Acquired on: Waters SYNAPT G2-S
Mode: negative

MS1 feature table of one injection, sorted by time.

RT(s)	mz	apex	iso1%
428	637.319	2.7e3	47
428	469.225	2.1e3	31
428	181.974	1.9e3	-
428	556.330	1.0e3	-
428	150.002	9.1e2	-
428	513.283	5.8e2	-
428	565.262	4.3e2	-
430	515.267	3.1e3	-
430	475.268	1.9e3	-
430	562.312	1.4e3	-
430	537.342	1.2e3	-
430	629.297	8.2e2	43
430	691.268	7.9e2	-
430	624.280	6.4e2	-
430	435.156	4.9e2	-
430	525.285	4.7e2	-
430	297.134	4.2e2	-
431	301.071	2.8e3	-
431	365.195	1.1e3	-
431	343.211	9.2e2	-
431	475.263	7.2e2	-
431	549.288	7.1e2	-
431	533.292	6.6e2	-
431	188.112	5.5e2	-
431	224.939	3.8e2	-
433	545.277	3.5e3	38
433	437.215	2.7e3	23
433	251.129	2.2e3	-
433	532.301	2.1e3	-
433	729.366	1.9e3	-
433	515.299	1.6e3	52
433	473.253	1.5e3	-
433	567.260	1.5e3	-
433	505.204	8.3e2	-
433	540.301	7.6e2	-
433	583.290	6.3e2	-
433	541.242	6.3e2	-
433	481.316	6.1e2	-
433	194.906	5.0e2	-
433	636.248	4.7e2	-
433	533.251	4.1e2	-
434	248.960	3.4e3	-
434	529.283	2.3e3	-
434	393.264	1.5e3	-
434	406.266	1.2e3	-
434	465.320	1.1e3	40
434	413.219	9.9e2	-
434	599.285	9.8e2	-
434	597.270	7.3e2	-
434	335.222	7.0e2	-
434	443.315	6.1e2	-
434	559.300	5.4e2	-
435	488.309	2.8e3	-
435	502.288	2.0e3	-
435	227.129	1.9e3	-
435	569.270	1.7e3	54
435	371.243	1.5e3	-
435	349.202	1.1e3	-
435	457.224	1.1e3	-
435	452.922	1.1e3	-
435	568.319	9.7e2	-
435	295.118	8.6e2	-
435	557.306	7.9e2	-
435	417.189	5.9e2	-
435	439.230	5.3e2	-
435	521.312	5.1e2	-
435	304.914	4.5e2	-
435	267.120	4.2e2	-
436	517.283	2.9e3	-
436	569.309	2.9e3	-
436	285.040	2.0e3	-
436	299.020	1.2e3	-
436	297.041	1.1e3	-
436	378.918	9.0e2	-
436	293.139	8.4e2	-
436	119.050	8.3e2	-
436	564.261	6.4e2	-
436	271.155	5.5e2	-
436	530.272	4.3e2	-
437	433.220	3.5e3	30
437	297.117	2.1e3	-
437	505.353	1.3e3	-
437	462.285	9.2e2	-
437	508.272	6.5e2	-
437	616.219	5.5e2	-
437	699.356	4.5e2	-
438	567.316	2.8e3	-
438	634.262	2.1e3	-
438	702.248	1.4e3	-
438	847.353	1.2e3	-
438	635.304	6.4e2	-
438	588.896	5.0e2	-
439	197.119	1.9e3	-
439	495.129	1.4e3	-
439	527.267	7.2e2	-
439	770.239	5.6e2	-
439	419.205	4.2e2	-
439	181.124	3.8e2	-
439	239.129	3.8e2	-
441	393.264	3.4e3	-
441	327.218	3.2e3	26
441	877.364	2.4e3	62
441	397.166	1.9e3	-
441	481.207	1.8e3	-
441	435.198	1.1e3	-
441	539.228	9.8e2	-
441	510.287	8.6e2	-
441	520.908	7.7e2	-
441	547.286	7.0e2	-
441	225.113	6.6e2	-
441	543.261	6.4e2	-
441	536.335	4.9e2	-
441	561.210	4.7e2	-
441	125.097	4.6e2	-
441	527.294	3.9e2	-
441	490.222	3.8e2	-
442	283.061	2.6e3	-
442	539.321	2.4e3	48
442	543.297	1.7e3	36
442	501.252	1.5e3	-
442	355.117	1.3e3	-
442	384.935	1.2e3	-
442	171.103	1.2e3	-
442	373.259	6.5e2	-
443	525.139	2.1e3	-
443	395.204	1.1e3	-
443	315.050	9.2e2	-
443	653.288	8.9e2	-
443	535.324	6.7e2	-
443	476.246	6.1e2	-
443	582.271	4.9e2	-
443	399.186	4.7e2	-
443	477.249	4.2e2	-
443	125.024	3.7e2	-
444	357.136	1.8e3	17
444	529.247	7.9e2	-
444	342.044	7.3e2	-
444	141.092	6.3e2	-
445	253.124	3.7e3	-
445	567.279	2.0e3	-
445	353.232	1.8e3	-
445	634.262	1.2e3	-
445	473.290	1.1e3	-
445	599.286	8.7e2	-
445	372.184	7.8e2	-
445	561.304	5.1e2	-
446	271.191	2.8e3	-
446	437.214	2.0e3	32
446	365.232	2.0e3	-
446	554.316	1.1e3	-
446	477.280	7.9e2	-
446	417.191	7.1e2	-
446	513.290	6.3e2	-
446	600.289	5.9e2	-
446	505.203	5.8e2	-
446	223.098	4.8e2	-
447	469.280	3.5e3	-
447	283.024	2.6e3	-
447	403.269	1.7e3	30
447	559.248	1.7e3	-
447	227.129	1.4e3	-
447	249.111	1.1e3	-
447	336.127	9.7e2	-
447	627.235	8.5e2	-
447	546.244	6.8e2	-
447	351.050	6.4e2	-
447	487.270	5.3e2	-
447	481.315	4.4e2	-
447	564.328	4.2e2	-
447	308.099	4.1e2	-
448	457.332	4.1e3	-
448	637.294	1.8e3	-
448	611.238	1.1e3	55
448	395.243	1.1e3	-
448	232.925	6.2e2	-
448	488.272	4.6e2	-
448	283.154	4.4e2	-
448	338.142	4.2e2	-
449	473.251	3.5e3	30
449	469.225	3.0e3	-
449	533.309	2.9e3	-
449	465.244	2.1e3	-
449	353.113	1.8e3	-
449	195.101	1.5e3	-
449	614.206	1.2e3	35
449	239.090	1.1e3	-
449	221.119	7.7e2	-
449	293.138	7.7e2	-
449	78.959	6.9e2	-
449	491.209	6.9e2	-
449	609.225	5.3e2	-
449	547.272	5.3e2	-
449	79.957	4.4e2	-
450	263.128	1.2e3	-
450	443.082	1.0e3	-
450	297.618	1.0e3	-
450	567.255	8.8e2	-
450	349.002	7.1e2	-
450	345.170	4.9e2	-
450	704.239	4.7e2	-
450	291.163	4.5e2	-
450	375.064	3.9e2	-
450	450.882	3.8e2	-
450	333.206	3.8e2	-
450	489.284	3.7e2	-
452	553.276	1.8e3	-
452	285.077	1.3e3	-
452	525.252	1.2e3	-
452	556.330	1.1e3	-
452	183.139	5.6e2	-
452	506.322	4.0e2	-
453	567.292	1.5e3	-
453	478.262	8.2e2	-
453	831.659	5.4e2	-
453	327.233	4.9e2	-
453	565.262	4.9e2	-
453	391.176	4.2e2	-
453	566.245	4.2e2	-
454	149.061	3.5e3	-
454	288.619	1.6e3	-
454	265.144	1.3e3	-
454	477.167	1.3e3	-
454	363.217	1.2e3	-
454	247.134	8.8e2	-
454	363.181	8.5e2	-
454	607.312	4.8e2	-
455	301.202	3.9e3	-
455	457.294	2.5e3	31
455	323.183	2.4e3	-
455	267.114	1.7e3	-
455	455.315	7.8e2	-
455	475.302	6.8e2	-
455	207.138	6.2e2	-
455	537.305	6.1e2	-
455	459.161	5.1e2	-
455	519.331	4.3e2	-
456	637.295	2.7e3	-
456	568.329	2.4e3	-
456	623.280	2.0e3	-
456	586.298	2.0e3	-
456	553.337	1.2e3	-
456	705.284	1.2e3	-
456	613.335	1.2e3	-
456	209.118	1.0e3	-
456	559.279	7.7e2	-
456	691.265	7.2e2	-
456	341.004	5.5e2	-
457	561.317	1.9e3	-
457	815.202	1.0e3	-
457	954.534	5.9e2	-
457	566.273	4.9e2	-
457	550.248	4.5e2	-
457	407.205	4.0e2	-
458	783.500	2.7e3	43
458	503.300	2.2e3	-
458	403.248	2.1e3	-
458	564.256	2.0e3	-
458	605.224	1.9e3	35
458	541.314	1.7e3	-
458	601.369	1.2e3	-
458	546.247	8.6e2	-
458	565.253	7.3e2	-
458	543.298	7.0e2	-
458	748.220	6.6e2	-
458	553.210	5.8e2	-
458	599.315	5.0e2	-
458	555.318	4.5e2	-
459	853.520	3.2e3	51
459	899.516	3.0e3	45
459	1041.508	2.3e3	-
459	189.974	2.3e3	-
459	917.572	2.2e3	57
459	895.506	1.8e3	-
459	491.238	1.8e3	-
459	443.257	1.6e3	-
459	930.544	1.5e3	-
459	967.507	1.3e3	-
459	562.241	1.3e3	-
459	311.622	1.2e3	44
459	897.504	1.1e3	-
459	408.080	9.7e2	-
459	583.287	9.7e2	32
459	287.092	8.8e2	-
459	408.122	8.8e2	-
459	511.271	8.6e2	47
459	548.262	8.0e2	-
459	505.352	8.0e2	-
459	590.272	6.8e2	-
459	522.258	6.2e2	-
459	471.274	6.0e2	-
459	588.258	5.7e2	-
459	884.537	5.0e2	-
459	337.165	4.8e2	-
459	587.282	4.5e2	-
459	627.213	4.0e2	-
460	211.134	3.0e3	-
460	519.293	3.0e3	25
460	349.201	2.6e3	-
460	167.144	1.9e3	-
460	895.589	1.7e3	-
460	169.087	1.5e3	-
460	749.381	1.2e3	-
460	359.188	1.2e3	-
460	387.253	1.2e3	-
460	319.114	1.1e3	-
460	621.326	1.1e3	-
460	473.289	9.1e2	-
460	408.063	8.5e2	-
460	933.602	7.5e2	-
460	125.097	7.0e2	-
460	813.550	6.7e2	-
460	955.547	5.4e2	-
460	445.222	3.9e2	-
461	325.157	3.1e3	-
461	533.309	1.8e3	32
461	613.247	8.6e2	-
461	237.075	8.0e2	-
461	924.494	7.8e2	-
461	408.147	5.4e2	-
461	474.225	4.3e2	-
461	459.308	3.8e2	-
463	527.267	3.4e3	35
463	355.189	3.2e3	-
463	487.191	2.9e3	-
463	287.223	2.5e3	-
463	326.049	1.8e3	-
463	331.191	1.1e3	-
463	393.191	1.1e3	-
463	72.993	1.1e3	-
463	549.249	9.9e2	-
463	601.211	6.3e2	-
463	570.272	4.4e2	-
464	335.222	3.7e3	-
464	189.129	3.4e3	-
464	401.194	3.0e3	-
464	233.118	2.1e3	-
464	409.177	1.7e3	-
464	613.302	1.6e3	-
464	403.208	1.4e3	-
464	463.231	1.1e3	-
464	1042.512	1.0e3	-
464	1109.493	8.1e2	-
464	539.266	6.1e2	-
464	423.183	5.8e2	-
464	447.310	5.7e2	-
464	497.251	5.1e2	-
464	559.227	5.0e2	-
464	779.560	4.5e2	-
465	465.321	4.0e3	37
465	369.228	2.0e3	-
465	401.163	1.9e3	-
465	747.215	1.6e3	-
465	389.268	1.4e3	-
465	429.262	1.4e3	-
465	371.259	1.3e3	-
465	673.211	1.1e3	40
465	423.276	8.2e2	-
465	492.238	7.9e2	-
465	619.221	7.5e2	-
465	741.198	7.5e2	-
465	968.509	5.8e2	-
465	459.164	4.5e2	-
465	883.187	4.5e2	-
465	567.256	3.7e2	-
466	421.219	3.6e3	18
466	321.170	2.0e3	-
466	343.154	1.2e3	-
466	404.247	1.1e3	-
466	299.187	9.7e2	-
466	593.267	6.0e2	-
467	363.253	3.5e3	-
467	594.240	3.4e3	33
467	496.272	3.3e3	36
467	514.284	2.1e3	-
467	684.208	1.9e3	44
467	248.960	1.8e3	-
467	557.307	1.7e3	35
467	235.134	1.5e3	-
467	384.935	6.2e2	-
467	820.183	5.1e2	-
467	586.241	4.8e2	-
468	174.956	2.9e3	-
468	261.114	1.5e3	-
468	393.264	1.2e3	-
468	281.139	9.6e2	-
468	393.138	7.8e2	-
468	704.236	4.3e2	-
469	553.276	3.9e3	-
469	447.236	1.4e3	-
469	331.249	1.2e3	-
469	237.115	8.7e2	-
470	529.282	3.9e3	35
470	901.578	2.9e3	48
470	517.316	2.5e3	39
470	618.221	2.5e3	-
470	353.139	2.1e3	-
470	517.278	9.5e2	-
470	909.553	9.4e2	-
470	489.225	5.6e2	-
470	477.246	5.2e2	-
